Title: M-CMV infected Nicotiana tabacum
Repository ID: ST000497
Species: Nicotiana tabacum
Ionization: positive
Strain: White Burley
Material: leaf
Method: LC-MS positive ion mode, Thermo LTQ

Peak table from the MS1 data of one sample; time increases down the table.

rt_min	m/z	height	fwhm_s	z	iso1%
1.60	122.1	5.8e4	2	-	-
1.60	257.2	2.1e4	2	-	-
1.60	256.3	1.8e4	4	-	-
1.60	372.2	1.5e4	2	1	31
1.61	237.1	3.0e4	2	-	-
1.61	189.0	2.4e4	2	-	-
1.62	328.1	3.6e4	2	-	-
1.62	233.1	1.7e4	5	-	-
1.62	301.2	1.5e4	5	-	-
1.63	240.1	5.5e4	2	-	-
1.63	216.1	2.2e4	2	-	-
1.63	204.1	3.2e4	10	-	-
1.63	361.4	2.0e4	2	-	-
1.64	238.4	6.4e4	2	-	-
1.64	226.1	2.5e4	2	-	-
1.64	197.0	2.4e4	20	-	-
1.64	440.9	2.3e4	8	1	40
1.64	323.3	1.9e4	3	-	-
1.65	194.0	3.6e4	2	-	-
1.65	322.3	3.6e4	2	-	-
1.65	374.2	3.3e4	2	-	-
1.65	366.2	1.4e4	2	-	-
1.65	364.3	1.4e4	2	-	-
1.66	195.0	4.0e4	15	-	-
1.66	249.2	3.8e4	2	-	-
1.66	230.1	2.1e4	2	-	-
1.66	262.3	1.6e4	2	-	-
1.66	268.2	1.5e4	3	-	-
1.66	266.1	1.4e4	5	-	-
1.66	267.2	2.5e4	3	-	-
1.66	375.4	1.6e4	4	-	-
1.66	191.1	1.5e4	4	-	-
1.67	371.2	3.2e4	2	-	-
1.68	275.2	5.3e4	2	-	-
1.69	340.2	2.6e4	2	1	16
1.69	381.1	1.5e4	3	-	-
1.69	328.2	6.8e4	2	1	18
1.69	160.2	4.2e4	4	-	-
1.70	213.0	4.1e4	3	-	-
1.70	234.1	3.0e4	10	-	-
1.70	120.2	2.8e4	15	-	-
1.70	284.1	2.1e4	2	-	-
1.70	251.1	1.7e4	3	-	-
1.70	478.3	1.6e4	3	-	-
1.71	238.0	5.1e4	3	-	-
1.71	119.0	3.6e4	9	-	-
1.71	366.0	6.5e4	4	1	31
1.71	172.1	2.8e4	6	-	-
1.71	326.3	1.9e4	1	-	-
1.72	494.6	3.8e4	3	1	29
1.72	148.1	3.1e4	22	-	-
1.73	363.3	1.8e4	3	-	-
1.73	372.2	1.7e4	3	-	-
1.74	400.2	3.0e4	2	-	-
1.74	200.1	2.8e4	9	-	-
1.74	335.3	2.1e4	2	-	-
1.74	652.6	1.6e4	2	-	-
1.75	383.2	6.1e4	2	1	19
1.75	443.3	5.0e4	2	1	38
1.75	392.1	4.9e4	2	1	21
1.75	317.4	3.3e4	6	-	-
1.75	807.6	2.7e4	3	1	38
1.76	287.1	5.2e4	5	-	-
1.76	352.2	2.6e4	2	1	27
1.76	325.0	1.4e4	5	-	-
1.76	243.3	2.6e4	2	-	-
1.76	316.2	1.7e4	4	-	-
1.76	266.0	1.5e4	2	-	-
1.77	262.1	5.1e4	2	-	-
1.77	275.2	4.9e4	2	1	21
1.77	286.3	4.4e4	4	-	-
1.77	308.2	1.8e4	2	-	-
1.77	340.2	1.7e4	2	-	-
1.77	365.4	1.4e4	3	-	-
1.78	269.5	3.5e4	2	-	-
1.78	321.2	2.7e4	2	-	-
1.78	373.2	2.4e4	4	-	-
1.78	303.4	2.0e4	2	-	-
1.78	365.2	1.6e4	4	-	-
1.79	236.2	5.6e4	3	-	-
1.79	318.1	4.7e4	2	-	-
1.79	128.1	3.1e4	2	-	-
1.79	307.2	2.4e4	3	-	-
1.79	746.1	1.9e4	3	-	-
1.80	406.3	3.3e4	2	-	-
1.80	791.7	3.2e4	2	1	16
1.80	465.4	2.6e4	3	-	-
1.80	407.1	2.1e4	3	1	32
1.80	762.1	2.1e4	2	1	30
1.81	184.1	4.6e4	2	-	-
1.81	395.1	3.6e4	2	-	-
1.81	114.1	2.8e4	3	-	-
1.81	281.2	2.2e4	5	-	-
1.81	405.0	1.9e4	3	-	-
1.81	295.2	1.9e4	11	-	-
1.81	461.0	5.7e4	2	1	31
1.81	242.2	5.7e4	3	-	-
1.81	319.1	3.0e4	3	-	-
1.81	492.1	2.3e4	1	-	-
1.81	463.2	1.9e4	2	-	-
